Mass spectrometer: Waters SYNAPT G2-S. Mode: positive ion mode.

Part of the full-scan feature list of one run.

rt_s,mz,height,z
8,245.078,2.7e2,-
8,177.008,1.4e2,-
9,177.967,1.5e2,-
10,152.071,6.0e2,-
10,132.004,1.0e2,-
11,209.931,1.7e2,-
11,191.940,1.3e2,-
11,261.130,1.2e2,-
11,105.004,9.4e1,-
13,194.906,9.9e1,-
14,106.992,6.0e2,-
14,125.986,5.9e2,-
14,295.194,9.4e1,-
14,123.015,6.7e1,-
15,171.150,4.1e2,-
15,280.099,2.2e2,-
15,179.067,1.4e2,-
15,170.992,7.8e1,-
16,168.956,1.1e2,-
16,112.981,7.0e1,-
16,130.085,6.0e1,-
17,209.927,2.5e2,-
17,307.857,1.7e2,-
17,254.920,1.2e2,-
17,328.877,1.1e2,-
17,213.920,9.2e1,-
18,255.879,2.3e2,-
18,139.990,2.0e2,-
18,180.975,1.9e2,-
18,232.986,8.6e1,-
19,150.964,2.1e2,-
19,198.986,8.6e1,-
20,230.888,1.4e2,-
20,172.133,9.9e1,-
21,186.100,1.7e2,-
21,209.982,9.3e1,-
22,237.934,2.0e2,-
22,413.266,1.9e2,-
22,161.096,1.6e2,-
22,179.917,1.6e2,-
